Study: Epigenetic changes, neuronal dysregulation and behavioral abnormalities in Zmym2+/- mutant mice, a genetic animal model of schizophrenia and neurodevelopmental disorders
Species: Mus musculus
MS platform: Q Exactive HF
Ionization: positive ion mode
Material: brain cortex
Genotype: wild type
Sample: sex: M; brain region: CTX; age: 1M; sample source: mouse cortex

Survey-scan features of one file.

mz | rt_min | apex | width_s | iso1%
132.074 | 8.72 | 4.7e5 | 2 | -
243.170 | 8.72 | 2.8e5 | 4 | 24
198.186 | 8.73 | 1.9e6 | 4 | -
196.170 | 8.73 | 1.1e6 | 4 | -
186.981 | 8.73 | 8.9e5 | 13 | -
102.128 | 8.73 | 5.3e5 | 1 | -
163.123 | 8.73 | 4.2e5 | 5 | 15
86.060 | 8.73 | 3.7e5 | 21 | -
100.076 | 8.73 | 2.2e6 | 6 | -
160.133 | 8.73 | 8.4e5 | 3 | -
130.050 | 8.73 | 7.5e5 | 3 | -
114.067 | 8.74 | 2.5e6 | 2 | -
134.045 | 8.74 | 1.0e6 | 4 | -
118.087 | 8.74 | 7.5e5 | 4 | -
129.066 | 8.74 | 1.4e6 | 1 | -
261.145 | 8.74 | 1.1e6 | 4 | 13
172.031 | 8.74 | 5.3e5 | 3 | 6
152.022 | 8.74 | 4.2e5 | 3 | -
128.020 | 8.75 | 4.9e5 | 2 | -
124.087 | 8.77 | 2.4e6 | 2 | -
114.067 | 8.77 | 2.3e6 | 3 | -
74.097 | 8.77 | 2.8e6 | 1 | -
245.161 | 8.77 | 1.7e6 | 4 | 14
128.020 | 8.77 | 1.5e6 | 2 | -
102.128 | 8.77 | 5.4e5 | 3 | -
116.071 | 8.77 | 3.2e5 | 12 | -
130.050 | 8.78 | 7.3e5 | 3 | -
83.060 | 8.78 | 4.4e5 | 2 | 6
153.033 | 8.79 | 2.2e6 | 2 | -
133.074 | 8.79 | 3.9e5 | 3 | -
105.111 | 8.79 | 8.5e5 | 4 | -
288.290 | 8.79 | 6.6e5 | 127 | -
90.055 | 8.79 | 4.8e5 | 13 | -
198.186 | 8.80 | 1.8e6 | 2 | -
130.069 | 8.80 | 8.0e5 | 3 | 8
83.060 | 8.81 | 4.9e5 | 3 | -
196.170 | 8.81 | 1.0e6 | 3 | -
94.045 | 8.81 | 6.2e5 | 4 | -
123.041 | 8.81 | 4.1e5 | 9 | -
192.062 | 8.81 | 4.0e5 | 10 | -
134.045 | 8.82 | 8.3e5 | 1 | -
118.087 | 8.82 | 7.8e5 | 2 | -
82.537 | 8.82 | 7.4e5 | 3 | -
74.097 | 8.83 | 2.8e6 | 3 | -
128.020 | 8.83 | 2.4e6 | 3 | 3
185.984 | 8.83 | 9.3e5 | 13 | -
146.118 | 8.83 | 7.5e5 | 1 | -
169.046 | 8.83 | 6.4e5 | 9 | 14
265.016 | 8.84 | 8.5e5 | 7 | 25
133.080 | 8.84 | 1.2e6 | 2 | -
118.087 | 8.84 | 7.7e5 | 1 | -
223.989 | 8.84 | 3.6e5 | 7 | 26
242.000 | 8.84 | 3.3e5 | 7 | 22
114.067 | 8.85 | 1.8e6 | 2 | -
148.061 | 8.86 | 1.2e6 | 4 | -
134.045 | 8.86 | 8.4e5 | 5 | -
74.097 | 8.86 | 2.7e6 | 1 | -
100.076 | 8.86 | 2.3e6 | 4 | -
144.957 | 8.86 | 4.2e5 | 21 | -
74.097 | 8.87 | 2.6e6 | 2 | -
146.118 | 8.87 | 2.3e6 | 2 | -
114.067 | 8.88 | 2.0e6 | 2 | -
242.079 | 8.88 | 2.7e5 | 4 | -
85.028 | 8.89 | 1.2e6 | 3 | 5
100.076 | 8.89 | 2.0e6 | 1 | -
205.121 | 8.90 | 8.3e5 | 4 | 7
74.097 | 8.90 | 2.4e6 | 1 | -
196.170 | 8.91 | 1.2e6 | 5 | -
118.087 | 8.91 | 9.4e5 | 4 | -
100.076 | 8.92 | 2.2e6 | 2 | -
146.118 | 8.92 | 2.6e6 | 1 | -
204.118 | 8.92 | 7.4e5 | 3 | -
74.097 | 8.93 | 2.5e6 | 2 | -
114.067 | 8.93 | 2.0e6 | 2 | -
144.982 | 8.93 | 3.8e5 | 26 | -
124.087 | 8.93 | 1.9e6 | 2 | -
147.077 | 8.93 | 7.0e5 | 8 | -
102.128 | 8.93 | 4.8e5 | 2 | -
185.984 | 8.94 | 8.6e5 | 10 | -
74.097 | 8.95 | 2.6e6 | 12 | -
118.087 | 8.95 | 1.2e6 | 3 | -
198.186 | 8.95 | 1.9e6 | 2 | -
118.087 | 8.95 | 1.2e6 | 2 | -
128.020 | 8.95 | 8.9e5 | 3 | -
124.087 | 8.96 | 1.9e6 | 1 | -
154.059 | 8.96 | 3.3e5 | 5 | -
198.186 | 8.96 | 1.9e6 | 7 | -
114.067 | 8.97 | 1.7e6 | 1 | -
196.170 | 8.97 | 1.1e6 | 11 | -
102.128 | 8.97 | 4.5e5 | 13 | -
118.087 | 8.98 | 1.6e6 | 1 | -
87.044 | 8.98 | 2.8e5 | 8 | -
170.033 | 9.00 | 2.3e6 | 4 | -
203.139 | 9.01 | 2.9e5 | 5 | -
103.039 | 9.02 | 4.2e5 | 4 | -
200.069 | 9.03 | 8.1e5 | 6 | -
184.095 | 9.03 | 7.2e5 | 5 | -
323.218 | 9.03 | 7.2e5 | 3 | -
134.045 | 9.03 | 7.1e5 | 7 | -
147.077 | 9.03 | 5.1e5 | 18 | -
102.091 | 9.03 | 4.5e5 | 5 | -
216.086 | 9.04 | 6.0e5 | 40 | -
147.121 | 9.04 | 2.0e6 | 2 | -
165.120 | 9.04 | 3.1e5 | 5 | -
158.027 | 9.05 | 5.5e5 | 24 | -
100.112 | 9.05 | 3.1e5 | 30 | -
248.149 | 9.05 | 1.5e6 | 6 | 10
231.116 | 9.05 | 6.8e5 | 78 | -
163.119 | 9.07 | 3.6e5 | 2 | -
141.001 | 9.07 | 2.8e5 | 35 | -
141.066 | 9.07 | 9.0e5 | 7 | 10
176.011 | 9.07 | 3.5e5 | 4 | -
176.128 | 9.08 | 4.6e5 | 4 | -
199.189 | 9.08 | 3.2e5 | 43 | -
84.960 | 9.09 | 9.0e5 | 4 | -
124.087 | 9.09 | 1.7e6 | 3 | -
134.045 | 9.09 | 6.2e5 | 3 | -
139.058 | 9.09 | 3.9e5 | 4 | -
213.124 | 9.10 | 4.4e5 | 5 | -
170.033 | 9.10 | 1.8e6 | 4 | -
84.960 | 9.11 | 9.2e5 | 1 | -
148.061 | 9.12 | 9.8e5 | 3 | -
143.082 | 9.12 | 5.7e5 | 2 | 7
100.076 | 9.12 | 2.3e6 | 7 | -
185.984 | 9.12 | 4.0e5 | 9 | 8
156.042 | 9.12 | 8.3e5 | 4 | -
198.186 | 9.13 | 1.9e6 | 2 | -
196.170 | 9.15 | 1.0e6 | 1 | -
156.042 | 9.15 | 1.9e6 | 2 | 7
114.067 | 9.15 | 1.5e6 | 3 | -
170.033 | 9.16 | 1.1e6 | 5 | -
198.186 | 9.16 | 1.8e6 | 3 | -
148.061 | 9.16 | 9.4e5 | 3 | -
184.986 | 9.16 | 6.0e5 | 2 | -
134.045 | 9.16 | 5.3e5 | 6 | -
123.056 | 9.16 | 3.7e5 | 5 | -
156.042 | 9.17 | 2.3e6 | 4 | 5
124.087 | 9.17 | 1.6e6 | 3 | -
114.067 | 9.17 | 1.4e6 | 7 | -
249.156 | 9.17 | 3.1e5 | 5 | 12
163.116 | 9.17 | 1.8e6 | 3 | -
143.997 | 9.17 | 4.8e5 | 6 | -
140.068 | 9.18 | 5.0e5 | 4 | 7
102.128 | 9.18 | 4.3e5 | 3 | -
146.118 | 9.19 | 9.6e5 | 1 | -
110.009 | 9.20 | 3.6e5 | 9 | -
144.982 | 9.21 | 3.4e5 | 4 | -
124.087 | 9.22 | 1.5e6 | 1 | -
146.118 | 9.22 | 7.2e5 | 1 | -
74.097 | 9.23 | 2.0e6 | 2 | -
84.960 | 9.23 | 1.2e6 | 15 | -
143.997 | 9.23 | 4.8e5 | 2 | -
198.186 | 9.23 | 1.8e6 | 4 | -
196.170 | 9.23 | 1.0e6 | 6 | -
184.986 | 9.23 | 5.1e5 | 5 | -
124.087 | 9.23 | 1.5e6 | 2 | -
163.116 | 9.25 | 6.5e5 | 2 | -
170.033 | 9.25 | 8.7e5 | 3 | -
158.027 | 9.25 | 4.9e5 | 2 | -
118.066 | 9.25 | 2.9e5 | 3 | -
265.177 | 9.26 | 9.4e5 | 11 | 13
146.118 | 9.26 | 6.3e5 | 2 | -
119.090 | 9.26 | 6.2e5 | 1 | -
123.056 | 9.26 | 3.1e5 | 1 | -
204.123 | 9.26 | 1.2e6 | 8 | -
196.170 | 9.26 | 1.0e6 | 2 | -
144.982 | 9.26 | 3.4e5 | 5 | -
74.097 | 9.27 | 2.1e6 | 3 | -
148.061 | 9.27 | 7.6e5 | 1 | -
142.027 | 9.28 | 1.3e6 | 2 | -
216.086 | 9.28 | 4.5e5 | 8 | -
138.055 | 9.28 | 3.8e5 | 2 | -
124.087 | 9.29 | 1.5e6 | 2 | -
100.076 | 9.29 | 2.2e6 | 2 | -
198.186 | 9.29 | 1.8e6 | 2 | -
143.997 | 9.29 | 5.2e5 | 4 | -
170.033 | 9.30 | 1.1e6 | 4 | -
142.027 | 9.30 | 2.5e6 | 2 | -
148.061 | 9.30 | 8.4e5 | 2 | -
134.045 | 9.31 | 4.6e5 | 2 | -
100.076 | 9.31 | 2.2e6 | 2 | -
74.097 | 9.31 | 1.9e6 | 1 | -
138.055 | 9.31 | 5.4e5 | 2 | 10
123.056 | 9.31 | 3.5e5 | 3 | -
148.061 | 9.32 | 7.5e5 | 2 | -
143.997 | 9.32 | 4.7e5 | 3 | -
146.118 | 9.33 | 5.6e5 | 2 | -
74.097 | 9.33 | 2.1e6 | 3 | -
138.055 | 9.33 | 5.5e5 | 4 | 10
104.107 | 9.33 | 2.7e6 | 2 | -
100.076 | 9.33 | 2.2e6 | 1 | -
196.170 | 9.33 | 1.1e6 | 2 | -
151.035 | 9.33 | 5.3e5 | 1 | -
123.056 | 9.33 | 3.7e5 | 2 | -
138.055 | 9.34 | 6.2e5 | 1 | -
158.027 | 9.34 | 4.2e5 | 2 | -
100.076 | 9.35 | 2.1e6 | 3 | -
84.960 | 9.35 | 1.0e6 | 1 | -
148.061 | 9.35 | 7.8e5 | 2 | -
104.071 | 9.35 | 4.9e5 | 3 | -
175.114 | 9.35 | 3.7e5 | 3 | -
144.982 | 9.35 | 3.1e5 | 3 | 6
204.123 | 9.35 | 1.1e6 | 1 | -
143.997 | 9.35 | 4.5e5 | 6 | -
158.027 | 9.36 | 5.0e5 | 4 | -
124.087 | 9.37 | 1.4e6 | 2 | -
84.960 | 9.37 | 1.1e6 | 1 | -
292.198 | 9.37 | 4.6e5 | 7 | 11
312.167 | 9.37 | 3.1e5 | 4 | -
74.096 | 9.37 | 1.7e6 | 2 | -
86.060 | 9.37 | 2.7e5 | 6 | -
306.188 | 9.37 | 1.1e6 | 6 | 12
104.107 | 9.38 | 2.3e6 | 4 | -
196.170 | 9.38 | 1.1e6 | 3 | -
148.061 | 9.38 | 6.8e5 | 1 | -
130.098 | 9.39 | 2.8e5 | 7 | -
176.116 | 9.39 | 1.2e6 | 4 | 7
84.960 | 9.39 | 1.0e6 | 2 | -
349.231 | 9.39 | 6.1e5 | 4 | 16
123.056 | 9.39 | 3.5e5 | 6 | -
100.076 | 9.40 | 2.2e6 | 3 | -
114.067 | 9.40 | 1.4e6 | 2 | -
148.061 | 9.40 | 7.1e5 | 2 | -
104.071 | 9.40 | 5.1e5 | 3 | 6
116.071 | 9.40 | 3.5e5 | 12 | -
124.087 | 9.40 | 1.4e6 | 1 | -
114.067 | 9.42 | 1.3e6 | 1 | -
163.116 | 9.42 | 5.0e5 | 6 | -
124.087 | 9.42 | 1.4e6 | 3 | -
196.170 | 9.42 | 1.1e6 | 7 | -
204.123 | 9.42 | 1.1e6 | 7 | -
175.115 | 9.42 | 5.6e5 | 3 | -
130.050 | 9.42 | 2.9e5 | 14 | -
84.960 | 9.43 | 1.0e6 | 2 | -
144.102 | 9.43 | 4.9e5 | 2 | -
74.097 | 9.44 | 2.0e6 | 3 | -
199.189 | 9.44 | 2.8e5 | 36 | -
114.067 | 9.44 | 1.3e6 | 2 | -
134.045 | 9.44 | 4.0e5 | 2 | 6
189.135 | 9.44 | 3.7e5 | 6 | -
84.960 | 9.44 | 9.2e5 | 1 | -
163.116 | 9.44 | 4.3e5 | 13 | -
144.982 | 9.44 | 3.4e5 | 6 | -
104.107 | 9.45 | 1.9e6 | 3 | -
146.118 | 9.45 | 5.0e5 | 1 | -
102.128 | 9.45 | 3.0e5 | 3 | -
175.115 | 9.45 | 3.0e5 | 4 | -
100.076 | 9.45 | 2.3e6 | 3 | -
156.077 | 9.46 | 4.7e5 | 2 | -
112.087 | 9.46 | 4.6e5 | 2 | 6
198.186 | 9.47 | 1.9e6 | 13 | -
148.061 | 9.47 | 7.1e5 | 2 | -
114.067 | 9.47 | 1.6e6 | 2 | -
144.102 | 9.47 | 1.1e6 | 4 | 8
104.071 | 9.47 | 5.5e5 | 4 | -
146.118 | 9.47 | 5.1e5 | 10 | -
86.060 | 9.47 | 3.0e5 | 22 | -
74.097 | 9.48 | 1.8e6 | 2 | -
184.986 | 9.48 | 3.0e5 | 16 | -
118.087 | 9.48 | 2.0e6 | 2 | -
176.122 | 9.48 | 2.1e6 | 3 | -
367.143 | 9.48 | 5.2e5 | 5 | 16
144.982 | 9.48 | 3.3e5 | 2 | -
100.076 | 9.49 | 2.2e6 | 3 | -
158.118 | 9.49 | 4.2e5 | 1 | -
124.087 | 9.50 | 1.3e6 | 2 | -
158.027 | 9.50 | 4.5e5 | 2 | -
74.097 | 9.50 | 1.8e6 | 3 | -
134.045 | 9.50 | 4.2e5 | 3 | -
102.128 | 9.50 | 2.9e5 | 20 | -
114.067 | 9.51 | 1.3e6 | 1 | -
156.077 | 9.51 | 7.0e5 | 3 | -
204.123 | 9.51 | 6.6e5 | 10 | -
123.056 | 9.51 | 3.6e5 | 5 | -
112.087 | 9.51 | 3.4e5 | 3 | -
144.102 | 9.52 | 3.9e5 | 1 | -
196.170 | 9.53 | 1.0e6 | 1 | -
100.076 | 9.55 | 2.2e6 | 2 | -
114.067 | 9.55 | 1.3e6 | 2 | -
158.118 | 9.55 | 1.3e6 | 3 | 9
104.107 | 9.55 | 1.3e6 | 2 | -
143.997 | 9.55 | 3.7e5 | 14 | 4
123.056 | 9.55 | 3.3e5 | 2 | -
144.982 | 9.55 | 3.1e5 | 8 | 4
74.097 | 9.55 | 1.7e6 | 1 | -
176.123 | 9.55 | 8.4e5 | 1 | -
247.167 | 9.56 | 2.9e6 | 7 | -
147.113 | 9.56 | 2.4e6 | 1 | -
134.045 | 9.56 | 3.7e5 | 3 | -
104.107 | 9.56 | 1.1e6 | 7 | -
148.061 | 9.56 | 6.7e5 | 2 | -
167.013 | 9.57 | 2.2e6 | 23 | -
100.076 | 9.57 | 2.1e6 | 2 | -
198.186 | 9.57 | 1.8e6 | 2 | -
170.033 | 9.58 | 3.4e5 | 3 | -
130.087 | 9.58 | 2.4e6 | 1 | -
124.087 | 9.59 | 1.3e6 | 2 | -
72.081 | 9.59 | 7.9e5 | 1 | -
89.107 | 9.59 | 4.8e5 | 1 | -
114.067 | 9.59 | 1.4e6 | 5 | -
156.077 | 9.59 | 1.2e6 | 6 | 7
104.071 | 9.59 | 4.8e5 | 4 | -
196.170 | 9.60 | 1.0e6 | 3 | -
124.087 | 9.60 | 1.2e6 | 2 | -
134.045 | 9.60 | 3.5e5 | 4 | -
100.076 | 9.61 | 2.2e6 | 2 | -
189.135 | 9.61 | 2.0e6 | 5 | 8
118.087 | 9.61 | 2.0e6 | 7 | -
170.033 | 9.61 | 5.0e5 | 3 | 6
123.056 | 9.61 | 3.3e5 | 4 | -
198.186 | 9.61 | 1.9e6 | 4 | -
72.081 | 9.61 | 1.5e6 | 1 | -
84.081 | 9.62 | 1.0e6 | 3 | 8
74.097 | 9.62 | 1.6e6 | 2 | -
118.065 | 9.62 | 2.8e5 | 17 | -
84.960 | 9.63 | 7.5e5 | 39 | -
158.027 | 9.63 | 5.1e5 | 9 | -
124.087 | 9.63 | 1.2e6 | 1 | -
84.081 | 9.63 | 9.1e5 | 2 | -
89.107 | 9.64 | 1.2e6 | 4 | 5
72.081 | 9.65 | 2.1e6 | 4 | 5
198.186 | 9.65 | 1.8e6 | 2 | -
114.067 | 9.65 | 1.1e6 | 1 | -
124.087 | 9.67 | 1.1e6 | 2 | -
176.123 | 9.67 | 7.1e5 | 1 | -
142.027 | 9.67 | 1.8e6 | 6 | -
158.027 | 9.67 | 4.5e5 | 4 | -
104.071 | 9.67 | 4.3e5 | 4 | -
247.167 | 9.68 | 2.5e6 | 3 | -
100.076 | 9.68 | 2.2e6 | 2 | -
114.067 | 9.68 | 1.1e6 | 2 | -
146.165 | 9.69 | 2.9e5 | 39 | -
74.097 | 9.70 | 1.6e6 | 1 | -
118.087 | 9.70 | 1.5e6 | 2 | -
125.987 | 9.71 | 2.8e6 | 1 | -
143.997 | 9.71 | 2.8e5 | 1 | -
74.097 | 9.71 | 1.6e6 | 2 | -
125.987 | 9.72 | 2.9e6 | 4 | -
170.033 | 9.72 | 2.8e5 | 4 | -
100.076 | 9.72 | 2.1e6 | 1 | -
118.087 | 9.72 | 1.4e6 | 2 | -
104.071 | 9.73 | 4.0e5 | 2 | -
104.107 | 9.73 | 7.4e5 | 4 | -
114.067 | 9.74 | 1.1e6 | 3 | -
148.061 | 9.74 | 5.8e5 | 3 | -
104.071 | 9.74 | 3.9e5 | 1 | -
74.097 | 9.74 | 1.5e6 | 2 | -
146.165 | 9.75 | 3.0e5 | 3 | -
143.997 | 9.75 | 3.0e5 | 3 | -
196.170 | 9.76 | 1.1e6 | 17 | -
130.087 | 9.76 | 3.7e5 | 3 | -
229.155 | 9.76 | 2.0e6 | 5 | 11
198.186 | 9.76 | 1.8e6 | 16 | 1
123.056 | 9.76 | 3.3e5 | 14 | -
144.982 | 9.76 | 2.8e5 | 5 | -
191.139 | 9.76 | 1.5e6 | 5 | 9
134.045 | 9.76 | 3.1e5 | 2 | -
74.097 | 9.77 | 1.6e6 | 2 | -
118.087 | 9.77 | 1.4e6 | 4 | -
158.027 | 9.77 | 5.0e5 | 6 | -
104.071 | 9.77 | 4.3e5 | 2 | -
143.997 | 9.77 | 3.0e5 | 2 | 3
100.076 | 9.78 | 2.2e6 | 4 | -
124.087 | 9.79 | 1.2e6 | 3 | -
104.071 | 9.79 | 4.0e5 | 2 | -
125.987 | 9.80 | 2.6e6 | 3 | -
74.097 | 9.80 | 1.5e6 | 3 | -
104.107 | 9.80 | 6.1e5 | 2 | -
143.997 | 9.80 | 2.7e5 | 2 | -
144.982 | 9.80 | 2.9e5 | 4 | -
118.087 | 9.82 | 1.4e6 | 2 | -
148.061 | 9.82 | 5.4e5 | 2 | -
158.027 | 9.82 | 4.5e5 | 2 | -
124.087 | 9.82 | 1.2e6 | 3 | -
134.045 | 9.82 | 2.9e5 | 4 | -
74.097 | 9.83 | 1.5e6 | 2 | -
118.087 | 9.83 | 1.3e6 | 1 | -
72.081 | 9.83 | 3.3e5 | 8 | -
144.102 | 9.83 | 3.5e5 | 3 | 7
143.997 | 9.84 | 2.7e5 | 1 | -
146.165 | 9.84 | 3.2e5 | 2 | -
132.077 | 9.86 | 2.0e6 | 2 | -
124.087 | 9.86 | 1.1e6 | 2 | -
158.027 | 9.86 | 4.7e5 | 1 | -
203.150 | 9.86 | 4.8e5 | 1 | -
126.103 | 9.86 | 2.5e6 | 1 | 6
144.982 | 9.86 | 2.8e5 | 3 | -
142.027 | 9.87 | 9.8e5 | 5 | -
143.997 | 9.87 | 2.7e5 | 3 | -
100.076 | 9.87 | 2.1e6 | 1 | -
162.113 | 9.87 | 1.0e6 | 16 | -
74.097 | 9.88 | 1.4e6 | 1 | -
114.067 | 9.88 | 1.1e6 | 2 | -
124.087 | 9.89 | 1.2e6 | 4 | -
118.087 | 9.90 | 1.3e6 | 5 | -
134.045 | 9.90 | 2.8e5 | 2 | -
125.987 | 9.90 | 2.4e6 | 3 | -
100.076 | 9.90 | 2.2e6 | 4 | -
148.061 | 9.90 | 5.3e5 | 10 | -
146.165 | 9.90 | 3.4e5 | 3 | -
